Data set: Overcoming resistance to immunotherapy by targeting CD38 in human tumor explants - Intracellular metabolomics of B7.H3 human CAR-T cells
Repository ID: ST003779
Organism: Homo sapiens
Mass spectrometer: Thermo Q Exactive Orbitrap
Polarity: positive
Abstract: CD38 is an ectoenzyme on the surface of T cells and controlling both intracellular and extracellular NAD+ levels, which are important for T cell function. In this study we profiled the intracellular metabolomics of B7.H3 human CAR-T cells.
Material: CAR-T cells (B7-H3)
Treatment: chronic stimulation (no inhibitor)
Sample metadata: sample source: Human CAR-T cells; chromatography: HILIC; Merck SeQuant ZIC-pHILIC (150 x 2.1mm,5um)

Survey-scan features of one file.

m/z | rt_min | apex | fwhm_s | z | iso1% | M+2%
125.071 | 6.38 | 9.4e6 | 25 | 1 | 6 | -
167.082 | 6.42 | 7.3e6 | 20 | 1 | 11 | -
142.098 | 6.42 | 6.8e6 | 22 | - | - | -
172.108 | 6.44 | 8.6e6 | 16 | 1 | 8 | 2
146.118 | 6.48 | 8.7e7 | 11 | 1 | 0 | -
147.121 | 6.48 | 6.9e6 | 11 | 1 | 3 | -
102.055 | 6.55 | 4.8e6 | 28 | - | - | -
232.082 | 6.55 | 2.4e6 | 19 | 1 | 10 | -
159.077 | 6.57 | 6.4e6 | 14 | 1 | 7 | -
90.055 | 6.57 | 3.0e6 | 26 | - | - | -
141.066 | 6.59 | 6.7e6 | 15 | 1 | 7 | -
119.082 | 6.65 | 3.0e6 | 29 | - | - | -
166.108 | 6.67 | 3.4e6 | 13 | 1 | 7 | -
166.098 | 6.75 | 1.3e7 | 17 | 1 | 9 | -
227.087 | 6.79 | 5.5e6 | 15 | 1 | 6 | -
173.056 | 6.99 | 8.2e6 | 14 | 1 | 6 | -
195.038 | 6.99 | 6.1e6 | 11 | 1 | 6 | -
245.077 | 7.04 | 7.4e7 | 9 | 1 | 9 | 1
155.082 | 7.04 | 5.3e6 | 21 | 1 | 8 | -
287.087 | 7.04 | 3.3e6 | 14 | 1 | 14 | -
130.050 | 7.04 | 2.6e6 | 7 | - | - | -
280.139 | 7.04 | 2.6e6 | 8 | 1 | 10 | -
256.093 | 7.06 | 8.5e7 | 7 | 1 | 10 | 1
257.077 | 7.06 | 2.9e7 | 7 | 1 | 10 | 1
201.087 | 7.06 | 1.2e7 | 9 | 1 | 10 | -
127.050 | 7.06 | 6.7e6 | 7 | 1 | 5 | -
358.125 | 7.06 | 5.2e6 | 10 | 1 | 15 | -
186.040 | 7.06 | 4.7e6 | 8 | 1 | 6 | -
347.109 | 7.06 | 4.6e6 | 7 | 1 | 15 | -
214.082 | 7.06 | 3.4e6 | 6 | - | - | -
212.103 | 7.06 | 3.3e6 | 8 | 1 | 8 | -
214.071 | 7.06 | 3.2e6 | 8 | 1 | 8 | -
340.114 | 7.06 | 3.0e6 | 8 | 1 | 18 | -
278.075 | 7.06 | 2.7e6 | 7 | 1 | 12 | -
171.077 | 7.06 | 2.6e6 | 9 | - | - | -
199.072 | 7.06 | 2.5e6 | 7 | - | - | -
172.024 | 7.06 | 2.4e6 | 7 | - | - | -
139.050 | 7.08 | 1.1e7 | 8 | 1 | 7 | -
275.087 | 7.08 | 8.9e6 | 12 | 1 | 12 | -
230.114 | 7.08 | 5.5e6 | 8 | 1 | 10 | -
190.108 | 7.08 | 5.4e6 | 9 | 1 | 11 | -
276.071 | 7.08 | 4.3e6 | 7 | 1 | 9 | -
184.108 | 7.08 | 4.3e6 | 12 | 1 | 11 | -
154.050 | 7.08 | 2.6e6 | 7 | - | - | -
202.119 | 7.12 | 5.2e6 | 28 | 1 | 10 | -
339.130 | 7.12 | 2.4e6 | 24 | 1 | 18 | -
157.061 | 7.14 | 7.5e7 | 9 | 1 | 7 | 1
170.093 | 7.14 | 1.7e7 | 7 | 1 | 8 | -
88.076 | 7.14 | 1.0e7 | 12 | 1 | 5 | -
72.081 | 7.14 | 3.8e6 | 9 | 1 | 7 | -
83.061 | 7.14 | 3.4e6 | 50 | - | - | -
124.100 | 7.16 | 5.5e7 | 10 | - | - | -
118.086 | 7.16 | 3.2e7 | 12 | 1 | 6 | -
77.091 | 7.16 | 1.2e7 | 10 | - | - | -
303.082 | 7.20 | 6.7e6 | 12 | 1 | 11 | -
217.082 | 7.20 | 2.5e6 | 12 | 1 | 10 | -
278.124 | 7.22 | 6.1e6 | 12 | 1 | 13 | -
120.066 | 7.26 | 1.0e8 | 15 | 1 | 0 | 1
121.069 | 7.26 | 4.4e6 | 14 | 1 | 13 | -
102.055 | 7.28 | 7.4e6 | 13 | 1 | 4 | -
75.076 | 7.28 | 6.3e6 | 5 | - | - | -
130.159 | 7.28 | 2.5e6 | 64 | - | - | -
83.060 | 7.30 | 3.5e6 | 17 | - | - | -
121.081 | 7.31 | 9.1e6 | 6 | - | - | -
122.085 | 7.37 | 3.3e8 | 9 | 1 | 0 | -
116.071 | 7.37 | 2.5e8 | 14 | 1 | 0 | -
117.074 | 7.37 | 1.4e7 | 14 | 1 | 2 | -
75.076 | 7.37 | 1.1e7 | 9 | - | - | -
70.065 | 7.39 | 4.7e6 | 14 | 1 | 6 | -
257.077 | 7.47 | 1.3e7 | 12 | 1 | 12 | 2
279.059 | 7.49 | 4.4e6 | 13 | 1 | 13 | -
175.072 | 7.49 | 3.5e6 | 17 | 1 | 7 | -
247.093 | 7.51 | 3.2e7 | 14 | 1 | 10 | 1
166.098 | 7.55 | 4.3e6 | 17 | 1 | 11 | -
257.090 | 7.55 | 4.2e6 | 14 | - | - | -
256.093 | 7.57 | 4.5e8 | 15 | 1 | 11 | 1
212.103 | 7.57 | 4.2e7 | 13 | 1 | 10 | 1
263.076 | 7.57 | 2.6e7 | 23 | 1 | 12 | 2
245.066 | 7.57 | 7.9e6 | 22 | - | - | -
184.108 | 7.57 | 6.0e6 | 16 | 1 | 10 | -
122.081 | 7.58 | 2.8e6 | 10 | 1 | 9 | -
192.109 | 7.62 | 6.9e7 | 14 | - | - | -
165.055 | 7.62 | 4.4e6 | 14 | 1 | 8 | -
182.081 | 7.64 | 1.9e7 | 14 | 1 | 10 | -
145.100 | 7.64 | 1.6e7 | 14 | - | - | -
174.085 | 7.64 | 1.4e7 | 14 | - | - | -
130.068 | 7.64 | 5.3e6 | 9 | - | - | -
136.076 | 7.64 | 5.1e6 | 14 | 1 | 8 | -
191.105 | 7.64 | 4.3e6 | 13 | - | - | -
156.074 | 7.64 | 2.9e6 | 14 | - | - | -
127.076 | 7.64 | 2.9e6 | 15 | - | - | -
187.072 | 7.66 | 5.8e6 | 19 | 1 | 7 | -
170.093 | 7.66 | 4.1e6 | 16 | 1 | 8 | -
171.077 | 7.70 | 6.1e6 | 14 | 1 | 8 | 16
189.087 | 7.72 | 1.4e7 | 14 | 1 | 8 | -
130.159 | 7.72 | 2.5e6 | 27 | - | - | -
202.119 | 7.74 | 6.9e6 | 19 | 1 | 10 | -
217.082 | 7.76 | 1.9e7 | 20 | 1 | 8 | -
162.113 | 7.84 | 2.8e8 | 13 | 1 | 8 | 1
83.060 | 7.87 | 3.0e6 | 10 | - | - | -
146.118 | 7.89 | 2.9e7 | 13 | 1 | 8 | -
160.133 | 7.89 | 6.4e6 | 13 | 1 | 9 | 3
89.035 | 7.93 | 4.5e6 | 12 | - | - | -
144.102 | 7.93 | 3.9e6 | 13 | 1 | 7 | -
236.014 | 7.95 | 2.7e6 | 34 | 1 | 8 | -
230.114 | 8.01 | 1.3e7 | 21 | 1 | 9 | 1
83.060 | 8.01 | 3.1e6 | 51 | - | - | -
274.103 | 8.03 | 8.1e7 | 21 | 1 | 11 | 1
175.108 | 8.03 | 4.8e6 | 14 | 1 | 8 | -
185.092 | 8.03 | 3.8e6 | 38 | - | - | -
156.029 | 8.03 | 3.1e6 | 21 | 1 | 7 | -
155.045 | 8.09 | 9.0e6 | 13 | 1 | 6 | -
234.077 | 8.09 | 3.3e6 | 58 | 1 | 8 | -
229.082 | 8.11 | 5.9e6 | 13 | 1 | 9 | -
195.038 | 8.11 | 5.4e6 | 13 | 1 | 8 | -
171.113 | 8.13 | 6.1e6 | 259 | - | - | -
219.098 | 8.14 | 8.7e6 | 13 | 1 | 8 | -
104.071 | 8.14 | 6.5e6 | 65 | - | - | -
130.159 | 8.14 | 2.6e6 | 44 | - | - | -
249.108 | 8.16 | 3.0e6 | 32 | 1 | 10 | -
198.089 | 8.16 | 2.4e6 | 10 | - | - | -
168.077 | 8.20 | 6.4e6 | 13 | 1 | 8 | -
261.108 | 8.20 | 3.5e6 | 13 | 1 | 14 | -
232.082 | 8.22 | 3.6e6 | 16 | 1 | 10 | -
166.054 | 8.24 | 1.7e7 | 12 | 1 | 5 | 5
172.067 | 8.26 | 4.0e7 | 10 | - | - | -
154.044 | 8.28 | 3.7e6 | 12 | - | - | -
74.097 | 8.32 | 4.2e6 | 16 | 1 | 5 | -
225.048 | 8.34 | 2.7e6 | 8 | 1 | 7 | -
203.067 | 8.36 | 2.7e7 | 10 | 1 | 8 | -
185.056 | 8.36 | 1.0e7 | 9 | 1 | 8 | -
167.045 | 8.36 | 4.1e6 | 9 | - | - | -
137.035 | 8.36 | 3.2e6 | 9 | 1 | 6 | -
187.072 | 8.38 | 1.2e7 | 9 | 1 | 8 | -
247.093 | 8.38 | 9.3e6 | 15 | 1 | 10 | -
214.071 | 8.40 | 1.6e7 | 12 | 1 | 11 | 1
250.092 | 8.40 | 3.5e6 | 24 | - | - | -
178.071 | 8.41 | 2.9e6 | 10 | 1 | 6 | -
247.058 | 8.43 | 3.3e6 | 10 | 1 | 6 | -
277.103 | 8.45 | 1.6e7 | 17 | 1 | 11 | 2
258.110 | 8.45 | 7.0e6 | 12 | 1 | 8 | 2
229.082 | 8.45 | 4.1e6 | 14 | 1 | 12 | -
217.082 | 8.47 | 2.0e7 | 10 | 1 | 8 | 1
174.088 | 8.47 | 5.8e6 | 13 | 1 | 7 | -
275.088 | 8.47 | 4.4e6 | 13 | - | - | -
114.092 | 8.47 | 3.6e6 | 60 | 1 | 8 | -
298.094 | 8.47 | 2.5e6 | 8 | 1 | 11 | -
244.082 | 8.51 | 5.9e7 | 9 | 1 | 11 | 1
155.045 | 8.51 | 9.8e6 | 10 | 1 | 8 | -
132.102 | 8.53 | 1.2e7 | 58 | 1 | 6 | -
143.045 | 8.53 | 3.1e6 | 9 | 1 | 6 | -
212.095 | 8.55 | 7.9e7 | 20 | 1 | 7 | 4
230.114 | 8.55 | 4.8e6 | 15 | 1 | 10 | -
239.139 | 8.55 | 3.9e6 | 27 | 1 | 14 | -
319.077 | 8.59 | 7.1e6 | 13 | 1 | 13 | 3
258.045 | 8.59 | 2.6e6 | 7 | - | - | -
202.035 | 8.61 | 2.2e7 | 10 | 1 | 8 | 1
156.029 | 8.61 | 3.0e6 | 16 | 1 | 7 | -
219.098 | 8.66 | 9.7e6 | 14 | 1 | 9 | -
192.050 | 8.66 | 7.4e6 | 17 | 1 | 7 | -
302.071 | 8.70 | 2.7e6 | 16 | - | - | -
132.077 | 8.78 | 9.9e6 | 5 | - | - | -
338.050 | 8.78 | 4.7e6 | 15 | - | - | -
340.047 | 8.78 | 3.6e6 | 15 | - | - | -
713.067 | 8.80 | 2.2e7 | 15 | 1 | 7 | 83
711.070 | 8.80 | 1.9e7 | 14 | 1 | 9 | -
125.076 | 8.80 | 1.5e7 | 5 | - | - | -
717.061 | 8.80 | 1.0e7 | 14 | 1 | 5 | 43
709.073 | 8.80 | 9.3e6 | 14 | 1 | 8 | -
499.058 | 8.80 | 5.9e6 | 14 | - | - | -
446.054 | 8.80 | 5.4e6 | 15 | - | - | -
497.061 | 8.80 | 4.4e6 | 15 | - | - | -
444.057 | 8.80 | 4.4e6 | 16 | - | - | -
501.055 | 8.80 | 4.4e6 | 15 | - | - | -
448.050 | 8.80 | 3.3e6 | 16 | - | - | -
707.076 | 8.80 | 2.5e6 | 14 | - | - | -
120.066 | 8.84 | 1.4e7 | 8 | 1 | 4 | -
107.066 | 8.84 | 3.3e6 | 7 | - | - | -
102.055 | 8.84 | 2.4e6 | 9 | - | - | -
165.088 | 8.86 | 1.1e8 | 10 | - | - | -
104.107 | 8.86 | 8.8e7 | 3 | - | - | -
132.066 | 8.86 | 3.1e7 | 5 | - | - | -
233.077 | 8.86 | 1.3e7 | 7 | 1 | 9 | -
164.085 | 8.86 | 4.2e6 | 9 | - | - | -
203.066 | 8.86 | 3.8e6 | 8 | - | - | -
215.066 | 8.86 | 2.8e6 | 6 | - | - | -
244.093 | 8.86 | 2.4e6 | 11 | - | - | -
362.084 | 8.88 | 7.8e7 | 8 | 1 | 9 | 2
156.077 | 8.88 | 2.2e7 | 9 | 1 | 6 | -
440.061 | 8.88 | 2.1e7 | 6 | 1 | 17 | -
284.106 | 8.88 | 1.9e7 | 8 | 1 | 10 | -
361.088 | 8.88 | 1.9e7 | 7 | - | - | -
118.079 | 8.88 | 1.6e7 | 9 | - | - | -
446.159 | 8.88 | 7.2e6 | 6 | 1 | 23 | -
439.065 | 8.88 | 5.0e6 | 6 | - | - | -
83.060 | 8.88 | 3.8e6 | 60 | - | - | -
110.071 | 8.88 | 3.7e6 | 9 | - | - | -
305.085 | 8.88 | 2.9e6 | 6 | - | - | -
258.110 | 8.89 | 2.0e9 | 13 | 1 | 9 | 1
132.077 | 8.89 | 8.3e7 | 10 | 1 | 4 | 1
336.087 | 8.89 | 2.8e7 | 9 | 1 | 9 | 3
262.103 | 8.89 | 1.4e7 | 7 | 2 | 21 | -
184.074 | 8.89 | 1.2e7 | 11 | 1 | 5 | -
259.108 | 8.89 | 6.4e6 | 13 | - | - | -
125.000 | 8.89 | 6.4e6 | 8 | - | - | -
283.110 | 8.89 | 5.3e6 | 8 | - | - | -
261.605 | 8.89 | 4.0e6 | 5 | - | - | -
255.109 | 8.89 | 3.0e6 | 9 | - | - | -
515.214 | 8.91 | 9.6e6 | 6 | - | - | -
296.066 | 8.91 | 2.7e6 | 9 | - | - | -
104.107 | 8.93 | 2.9e8 | 5 | 1 | 5 | -
441.163 | 8.93 | 4.0e7 | 11 | 1 | 20 | 3
280.092 | 8.93 | 2.1e7 | 10 | 1 | 10 | -
258.122 | 8.93 | 6.5e6 | 15 | 1 | 16 | -
258.222 | 8.93 | 3.1e6 | 6 | - | - | -
432.144 | 8.95 | 4.6e6 | 9 | 1 | 19 | -
105.110 | 8.97 | 2.0e7 | 10 | 1 | 3 | -
90.055 | 8.97 | 7.7e6 | 13 | - | - | -
104.111 | 8.99 | 2.4e6 | 14 | - | - | -
132.066 | 9.01 | 4.2e7 | 14 | 1 | 5 | 1
94.062 | 9.01 | 9.4e6 | 6 | - | - | -
129.066 | 9.03 | 6.3e6 | 11 | - | - | -
132.102 | 9.05 | 9.1e6 | 7 | - | - | -
90.055 | 9.05 | 7.6e6 | 10 | - | - | -
104.107 | 9.09 | 2.3e8 | 9 | - | - | -
275.087 | 9.09 | 1.3e7 | 13 | 1 | 12 | -
273.119 | 9.09 | 5.3e6 | 12 | 1 | 12 | -
165.088 | 9.10 | 5.6e7 | 8 | - | - | -
277.103 | 9.10 | 3.2e6 | 12 | 1 | 14 | -
132.102 | 9.14 | 1.5e7 | 7 | - | - | -
114.092 | 9.14 | 4.0e6 | 12 | - | - | -
265.112 | 9.14 | 3.1e6 | 29 | 1 | 14 | 7
197.092 | 9.16 | 7.7e6 | 17 | 1 | 11 | -
214.119 | 9.16 | 2.9e6 | 17 | 1 | 11 | -
170.058 | 9.18 | 6.7e6 | 12 | 1 | 5 | -
146.093 | 9.20 | 2.1e7 | 10 | 1 | 5 | -
120.066 | 9.20 | 6.9e6 | 10 | 1 | 5 | -
105.110 | 9.20 | 4.8e6 | 8 | - | - | -
348.071 | 9.22 | 6.6e6 | 12 | 1 | 10 | -
84.045 | 9.26 | 8.0e6 | 7 | 1 | 5 | -
171.077 | 9.26 | 6.8e6 | 7 | 1 | 10 | -
126.022 | 9.26 | 6.4e6 | 3 | - | - | -
110.027 | 9.26 | 2.5e6 | 12 | - | - | -
169.059 | 9.28 | 3.9e6 | 9 | 1 | 6 | -
228.098 | 9.28 | 3.4e6 | 14 | 1 | 10 | -
147.077 | 9.30 | 2.4e8 | 13 | 1 | 6 | 1
130.050 | 9.30 | 2.1e8 | 13 | 1 | 6 | 1
664.117 | 9.32 | 9.7e6 | 14 | 1 | 26 | 7
123.055 | 9.32 | 7.9e6 | 8 | 1 | 6 | -
171.077 | 9.32 | 7.3e6 | 8 | - | - | -
101.071 | 9.32 | 2.5e6 | 13 | - | - | -
249.108 | 9.36 | 5.7e7 | 16 | 1 | 10 | -
126.022 | 9.36 | 5.0e7 | 6 | - | - | -
133.061 | 9.37 | 1.1e7 | 5 | - | - | -
112.087 | 9.39 | 2.9e6 | 25 | 1 | 6 | -
126.022 | 9.41 | 5.3e7 | 7 | 1 | 2 | 5
95.061 | 9.41 | 6.8e6 | 24 | 1 | 5 | -
114.091 | 9.41 | 3.8e6 | 16 | - | - | -
139.087 | 9.41 | 2.7e6 | 21 | 1 | 7 | -
133.061 | 9.45 | 2.0e7 | 7 | 1 | 5 | -
423.111 | 9.45 | 1.5e7 | 9 | 1 | 15 | 3
420.108 | 9.45 | 4.5e6 | 10 | 1 | 18 | 6
155.043 | 9.45 | 2.4e6 | 9 | - | - | -
90.055 | 9.47 | 7.7e6 | 10 | 1 | 4 | -
104.107 | 9.49 | 2.3e7 | 19 | - | - | -
132.102 | 9.49 | 1.7e7 | 14 | - | - | -
104.071 | 9.51 | 3.3e7 | 6 | - | - | -
263.087 | 9.53 | 1.6e7 | 10 | 1 | 10 | 1
104.071 | 9.57 | 4.0e7 | 7 | 1 | 4 | 1
87.044 | 9.57 | 7.5e6 | 12 | 1 | 4 | -
191.066 | 9.57 | 2.8e6 | 25 | - | - | -
132.102 | 9.59 | 1.5e7 | 5 | - | - | -
86.060 | 9.59 | 6.9e6 | 12 | 1 | 4 | -
118.086 | 9.59 | 6.6e6 | 31 | - | - | -
274.103 | 9.59 | 5.6e6 | 20 | 1 | 11 | -
144.077 | 9.59 | 3.5e6 | 20 | 1 | 6 | -
302.098 | 9.63 | 4.6e6 | 16 | - | - | -
162.076 | 9.66 | 2.7e6 | 14 | 1 | 8 | 16
106.050 | 9.68 | 3.2e6 | 5 | - | - | -
308.091 | 9.70 | 3.2e7 | 12 | 1 | 10 | 4
132.102 | 9.70 | 1.8e7 | 14 | 1 | 7 | -
311.095 | 9.70 | 9.1e6 | 12 | 1 | 8 | 4
114.092 | 9.70 | 5.0e6 | 31 | 1 | 7 | -
399.145 | 9.70 | 4.6e6 | 12 | 1 | 17 | 5
125.071 | 9.70 | 4.0e6 | 6 | - | - | -
330.073 | 9.70 | 3.6e6 | 13 | - | - | -
154.074 | 9.74 | 3.8e6 | 3 | - | - | -
106.050 | 9.74 | 3.4e6 | 6 | - | - | -
216.063 | 9.76 | 1.1e7 | 10 | 1 | 5 | 2
110.057 | 9.76 | 3.8e6 | 9 | - | - | -
84.044 | 9.76 | 3.8e6 | 3 | - | - | -
102.055 | 9.80 | 5.9e6 | 6 | 1 | 8 | -
125.071 | 9.82 | 5.9e6 | 7 | - | - | -
125.000 | 9.84 | 3.9e6 | 6 | - | - | -
148.061 | 9.86 | 2.3e8 | 13 | 1 | 5 | 1
84.045 | 9.86 | 1.0e7 | 8 | 1 | 5 | -
136.064 | 9.86 | 5.1e6 | 9 | - | - | -
184.074 | 9.88 | 8.1e8 | 13 | 1 | 5 | 1
130.050 | 9.88 | 6.4e7 | 13 | 1 | 5 | 1
262.051 | 9.88 | 3.7e7 | 15 | - | - | -
154.074 | 9.88 | 1.9e7 | 13 | - | - | -
206.055 | 9.88 | 1.1e7 | 13 | 1 | 6 | -
367.139 | 9.88 | 8.0e6 | 9 | 1 | 12 | -
340.028 | 9.90 | 2.8e6 | 17 | - | - | -
185.071 | 9.90 | 2.8e6 | 12 | - | - | -
132.102 | 9.91 | 1.1e7 | 7 | - | - | -
184.080 | 9.91 | 2.6e6 | 12 | - | - | -
104.107 | 9.93 | 9.0e6 | 15 | - | - | -
125.071 | 9.95 | 7.6e6 | 16 | 1 | 7 | -
184.108 | 10.01 | 5.1e6 | 20 | 1 | 9 | -
273.119 | 10.03 | 1.5e7 | 14 | 1 | 11 | 2
139.055 | 10.03 | 5.0e6 | 9 | - | - | -
134.045 | 10.05 | 1.0e7 | 9 | 1 | 5 | -
230.114 | 10.09 | 1.2e7 | 20 | - | - | -
132.102 | 10.11 | 1.4e7 | 10 | - | - | -
428.037 | 10.11 | 1.0e7 | 13 | 1 | 12 | 3
114.092 | 10.11 | 4.3e6 | 13 | - | - | -
173.021 | 10.11 | 3.0e6 | 10 | - | - | -
83.060 | 10.11 | 2.9e6 | 10 | - | - | -
321.093 | 10.13 | 1.2e7 | 12 | 1 | 12 | 2
104.107 | 10.13 | 6.9e6 | 16 | - | - | -
132.102 | 10.20 | 1.3e7 | 120 | - | - | -
489.115 | 10.20 | 8.1e6 | 10 | 1 | 16 | 3
154.098 | 10.20 | 5.3e6 | 30 | 1 | 9 | -
166.071 | 10.28 | 3.1e8 | 21 | 1 | 5 | 1
120.066 | 10.28 | 8.7e6 | 22 | 1 | 5 | -
302.098 | 10.28 | 2.7e6 | 20 | 1 | 12 | -
270.045 | 10.28 | 2.6e6 | 20 | - | - | -
188.053 | 10.28 | 2.4e6 | 12 | - | - | -
248.124 | 10.30 | 7.1e6 | 20 | - | - | -
230.066 | 10.44 | 1.3e7 | 12 | 1 | 9 | 1
118.086 | 10.44 | 5.6e6 | 468 | - | - | -
303.082 | 10.44 | 2.4e6 | 13 | 1 | 15 | -
114.092 | 10.45 | 3.7e6 | 29 | - | - | -
338.120 | 10.51 | 2.8e6 | 20 | - | - | -
155.082 | 10.53 | 1.2e7 | 24 | 1 | 8 | -
260.077 | 10.53 | 5.7e6 | 13 | 1 | 11 | -
172.108 | 10.53 | 3.4e6 | 23 | - | - | -
275.087 | 10.53 | 2.8e6 | 21 | - | - | -
241.031 | 10.57 | 6.7e6 | 10 | 1 | 5 | 9
249.045 | 10.59 | 1.5e7 | 12 | - | - | -
314.108 | 10.71 | 4.3e6 | 12 | 1 | 11 | 3
247.140 | 10.75 | 3.3e6 | 12 | 1 | 11 | -
207.061 | 10.75 | 2.8e6 | 14 | 1 | 8 | -
128.034 | 10.76 | 9.2e6 | 11 | 1 | 5 | -
172.024 | 10.76 | 7.4e6 | 11 | 1 | 7 | -
143.045 | 10.76 | 4.0e6 | 9 | 1 | 5 | -
260.197 | 10.76 | 3.4e6 | 15 | 1 | 14 | -
347.072 | 10.92 | 3.2e6 | 13 | - | - | -
508.004 | 10.94 | 2.1e7 | 13 | 1 | 11 | 3
529.970 | 10.96 | 3.3e6 | 15 | 1 | 25 | 18
230.114 | 10.98 | 6.5e6 | 23 | 1 | 10 | -
136.062 | 10.98 | 3.3e6 | 12 | - | - | -
114.092 | 10.98 | 3.3e6 | 168 | - | - | -
83.060 | 10.98 | 3.2e6 | 277 | - | - | -
337.172 | 11.06 | 2.9e7 | 12 | 1 | 13 | 2
340.087 | 11.06 | 3.1e6 | 21 | 1 | 13 | -
210.061 | 11.21 | 2.7e6 | 10 | 1 | 7 | -
184.108 | 11.25 | 2.1e7 | 38 | 1 | 9 | 1
136.062 | 11.27 | 4.0e6 | 26 | 1 | 6 | 2
203.151 | 11.35 | 3.8e6 | 16 | 1 | 9 | -
236.124 | 11.48 | 2.6e6 | 15 | 1 | 9 | -
177.087 | 11.62 | 2.2e7 | 20 | 1 | 6 | 1
145.061 | 11.62 | 2.4e6 | 20 | - | - | -
710.078 | 11.66 | 4.7e6 | 36 | 1 | 3 | 12
709.935 | 11.66 | 4.6e6 | 39 | - | - | -
709.792 | 11.66 | 4.2e6 | 33 | - | - | -
710.222 | 11.66 | 3.6e6 | 36 | - | - | -
621.319 | 11.66 | 2.5e6 | 33 | - | - | -
364.099 | 11.81 | 3.7e6 | 15 | 1 | 13 | -
347.072 | 11.91 | 5.4e6 | 11 | 1 | 11 | 3
619.167 | 11.95 | 3.2e6 | 12 | 1 | 21 | 7
307.077 | 11.97 | 6.4e6 | 8 | 1 | 11 | -
189.160 | 12.19 | 2.6e6 | 14 | 1 | 9 | -
132.102 | 12.34 | 9.1e6 | 8 | - | - | -
133.097 | 12.40 | 2.9e6 | 5 | - | - | -
230.114 | 12.50 | 3.3e6 | 22 | 1 | 9 | -
132.102 | 12.54 | 9.4e6 | 11 | - | - | -
116.071 | 12.54 | 6.4e6 | 17 | 1 | 6 | -
133.097 | 12.54 | 5.5e6 | 11 | 1 | 6 | 2
132.102 | 12.64 | 8.7e6 | 6 | - | - | -
161.129 | 12.68 | 3.7e6 | 8 | - | - | -
161.129 | 12.76 | 5.1e6 | 12 | 1 | 8 | -
101.071 | 13.02 | 9.3e6 | 7 | - | - | -
101.071 | 13.09 | 1.6e7 | 5 | - | - | -
177.087 | 13.29 | 3.4e7 | 24 | 1 | 7 | -
101.071 | 13.31 | 5.2e7 | 5 | - | - | -
145.061 | 13.31 | 3.7e6 | 24 | 1 | 7 | -
101.071 | 13.37 | 5.2e7 | 18 | - | - | -
155.127 | 13.41 | 8.9e6 | 6 | - | - | -
246.181 | 13.43 | 4.8e6 | 19 | 1 | 11 | -
102.074 | 13.43 | 2.6e6 | 27 | 1 | 7 | -
132.102 | 13.45 | 9.1e6 | 52 | - | - | -
155.127 | 13.55 | 2.4e7 | 8 | - | - | -
137.104 | 13.55 | 1.2e7 | 9 | - | - | -
130.086 | 13.55 | 5.5e6 | 18 | 1 | 7 | -
147.113 | 13.57 | 9.5e6 | 18 | 1 | 7 | 1
114.091 | 13.57 | 2.5e6 | 21 | - | - | -
218.186 | 13.65 | 4.0e6 | 40 | 1 | 10 | -
100.087 | 13.66 | 1.0e7 | 8 | 1 | 6 | -
